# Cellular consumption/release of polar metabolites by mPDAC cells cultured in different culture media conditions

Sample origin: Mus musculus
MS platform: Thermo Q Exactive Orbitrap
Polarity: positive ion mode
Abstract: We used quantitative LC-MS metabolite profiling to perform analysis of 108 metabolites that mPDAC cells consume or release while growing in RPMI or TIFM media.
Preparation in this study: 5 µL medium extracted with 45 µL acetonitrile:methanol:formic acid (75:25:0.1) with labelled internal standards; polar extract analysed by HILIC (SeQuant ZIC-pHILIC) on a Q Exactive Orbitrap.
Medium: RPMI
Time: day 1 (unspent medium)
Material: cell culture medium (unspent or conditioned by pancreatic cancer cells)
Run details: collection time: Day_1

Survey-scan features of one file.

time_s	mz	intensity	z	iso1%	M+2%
367	158.611	1.2e5	-	-	-
367	117.452	1.2e5	-	-	-
367	201.665	1.1e5	-	-	-
367	90.042	1.1e5	-	-	-
367	86.420	1.0e5	-	-	-
367	103.912	9.9e4	-	-	-
367	200.129	9.4e4	-	-	-
367	259.191	9.0e4	-	-	-
367	96.145	8.9e4	-	-	-
368	638.348	2.7e5	-	-	-
368	228.124	2.4e5	-	-	-
368	168.069	2.2e5	-	-	-
368	213.094	2.2e5	-	-	-
368	523.470	2.2e5	-	-	-
368	865.322	2.2e5	-	-	-
368	647.459	2.0e5	-	-	-
368	159.644	1.9e5	-	-	-
368	424.001	1.8e5	-	-	-
368	662.498	1.8e5	-	-	-
368	128.709	1.7e5	-	-	-
368	192.272	1.6e5	-	-	-
368	104.427	1.5e5	-	-	-
368	135.121	1.5e5	-	-	-
368	168.776	1.5e5	-	-	-
368	188.445	1.4e5	-	-	-
368	301.951	1.4e5	-	-	-
368	354.046	1.3e5	-	-	-
368	90.092	1.3e5	-	-	-
368	94.785	1.3e5	-	-	-
368	81.562	1.2e5	-	-	-
368	260.822	1.2e5	-	-	-
368	81.207	1.1e5	-	-	-
368	116.108	1.1e5	-	-	-
368	506.440	1.0e5	-	-	-
368	89.217	1.0e5	-	-	-
368	74.232	1.0e5	-	-	-
368	161.097	1.0e5	-	-	-
368	74.229	9.3e4	-	-	-
368	78.775	8.9e4	-	-	-
368	87.602	8.3e4	-	-	-
369	202.099	4.9e5	-	-	-
369	144.102	4.2e5	-	-	-
369	257.150	3.2e5	-	-	-
369	218.123	3.1e5	-	-	-
369	824.701	3.1e5	-	-	-
369	91.113	2.8e5	-	-	-
369	384.323	2.7e5	-	-	-
369	75.032	2.7e5	-	-	-
369	155.091	2.5e5	-	-	-
369	361.082	2.0e5	-	-	-
369	263.197	2.0e5	-	-	-
369	192.066	1.7e5	-	-	-
369	287.219	1.7e5	-	-	-
369	232.647	1.6e5	-	-	-
369	224.342	1.5e5	-	-	-
369	221.040	1.5e5	-	-	-
369	92.482	1.5e5	-	-	-
369	360.179	1.4e5	-	-	-
369	188.509	1.4e5	-	-	-
369	541.361	1.4e5	-	-	-
369	210.096	1.3e5	-	-	-
369	115.949	1.2e5	-	-	-
369	206.241	1.2e5	-	-	-
369	99.431	1.2e5	-	-	-
369	98.795	1.2e5	-	-	-
369	526.433	1.1e5	-	-	-
369	158.097	1.1e5	-	-	-
369	90.458	1.1e5	-	-	-
369	71.804	1.1e5	-	-	-
369	320.607	1.1e5	-	-	-
369	119.963	1.0e5	-	-	-
369	93.019	9.9e4	-	-	-
369	506.430	9.2e4	-	-	-
369	73.610	9.1e4	-	-	-
369	75.486	8.9e4	-	-	-
371	159.587	3.9e5	-	-	-
371	425.302	2.4e5	-	-	-
371	554.001	2.1e5	-	-	-
371	444.271	1.8e5	-	-	-
371	159.526	1.8e5	-	-	-
371	469.810	1.7e5	-	-	-
371	88.810	1.4e5	-	-	-
371	98.828	1.4e5	-	-	-
371	162.562	1.4e5	-	-	-
371	136.105	1.4e5	-	-	-
371	211.764	1.3e5	-	-	-
371	73.029	1.3e5	-	-	-
371	85.209	1.3e5	-	-	-
371	454.006	1.2e5	-	-	-
371	312.403	1.2e5	-	-	-
371	411.560	1.2e5	-	-	-
371	78.099	1.0e5	-	-	-
371	79.115	9.5e4	-	-	-
371	72.699	9.1e4	-	-	-
371	72.399	7.4e4	-	-	-
372	237.137	4.6e5	-	-	-
372	95.061	3.0e5	-	-	-
372	344.194	2.4e5	-	-	-
372	200.165	2.2e5	-	-	-
372	98.822	2.0e5	-	-	-
372	400.888	1.8e5	-	-	-
372	482.406	1.7e5	-	-	-
372	216.059	1.7e5	-	-	-
372	522.380	1.6e5	-	-	-
372	523.456	1.6e5	-	-	-
372	514.313	1.6e5	-	-	-
372	152.074	1.6e5	-	-	-
372	246.134	1.5e5	-	-	-
372	85.205	1.5e5	-	-	-
372	325.179	1.5e5	-	-	-
372	184.731	1.4e5	-	-	-
372	384.584	1.4e5	-	-	-
372	240.171	1.4e5	-	-	-
372	225.124	1.3e5	-	-	-
372	74.852	1.3e5	-	-	-
372	102.889	1.2e5	-	-	-
372	82.048	1.2e5	-	-	-
372	109.809	1.1e5	-	-	-
373	132.113	5.7e5	-	-	-
373	214.100	3.9e5	-	-	-
373	335.127	2.1e5	-	-	-
373	136.043	2.0e5	-	-	-
373	220.134	1.7e5	-	-	-
373	121.251	1.0e5	-	-	-
373	98.839	1.0e5	-	-	-
373	115.618	9.4e4	-	-	-
373	85.218	9.2e4	-	-	-
374	339.346	5.3e5	-	-	-
374	212.106	2.3e5	-	-	-
374	148.071	1.9e5	-	-	-
374	213.160	8.4e4	-	-	-
375	277.200	2.5e5	-	-	-
375	203.103	2.1e5	-	-	-
375	261.043	1.5e5	-	-	-
375	262.144	1.4e5	-	-	-
375	115.123	1.4e5	-	-	-
375	468.390	1.3e5	-	-	-
375	250.989	1.1e5	-	-	-
377	313.176	3.0e5	-	-	-
377	336.327	1.8e5	-	-	-
377	189.124	1.2e5	-	-	-
377	356.372	1.1e5	-	-	-
377	216.124	9.7e4	-	-	-
377	383.218	8.5e4	-	-	-
378	241.155	6.6e5	-	-	-
378	400.245	2.8e5	-	-	-
378	440.386	1.9e5	-	-	-
378	354.337	1.3e5	-	-	-
378	144.150	1.3e5	-	-	-
378	201.087	1.1e5	-	-	-
378	170.082	1.0e5	-	-	-
378	192.160	8.7e4	-	-	-
378	202.108	7.3e4	-	-	-
378	127.050	6.4e4	-	-	-
378	278.212	6.0e4	-	-	-
379	289.119	5.6e5	1	22	-
379	191.104	1.7e5	-	-	-
379	246.170	1.1e5	-	-	-
379	224.125	9.1e4	-	-	-
379	364.343	7.4e4	-	-	-
379	212.149	6.8e4	-	-	-
380	512.417	6.5e4	-	-	-
380	271.436	4.8e4	-	-	-
381	200.129	8.9e4	-	-	-
383	192.945	5.3e4	-	-	-
383	388.343	5.2e4	-	-	-
384	161.096	1.4e5	-	-	-
385	403.917	7.9e4	-	-	-
385	167.082	7.4e4	-	-	-
386	151.097	9.0e4	-	-	-
386	296.161	5.7e4	-	-	-
386	136.062	5.7e4	-	-	-
386	179.951	5.5e4	-	-	-
386	108.068	5.0e4	-	-	-
387	176.093	1.7e5	-	-	-
387	199.145	1.5e5	-	-	-
387	231.124	8.5e4	-	-	-
387	238.200	6.3e4	-	-	-
389	162.076	5.1e5	-	-	-
389	213.154	2.8e5	-	-	-
389	132.061	2.8e5	-	-	-
389	156.077	1.5e5	-	-	-
389	392.288	1.2e5	-	-	-
389	107.967	1.1e5	-	-	-
389	199.108	9.7e4	-	-	-
390	228.098	1.6e5	-	-	-
390	100.112	1.6e5	-	-	-
390	112.087	1.5e5	-	-	-
390	394.353	1.2e5	-	-	-
391	91.113	3.1e5	-	-	-
391	150.067	2.4e5	-	-	-
391	168.139	2.4e5	-	-	-
391	244.119	1.6e5	-	-	-
391	522.380	1.5e5	-	-	-
391	98.002	1.1e5	-	-	-
392	232.140	3.4e5	-	-	-
392	166.090	2.7e5	-	-	-
392	315.159	2.0e5	-	-	-
392	221.093	1.9e5	-	-	-
392	238.181	1.8e5	-	-	-
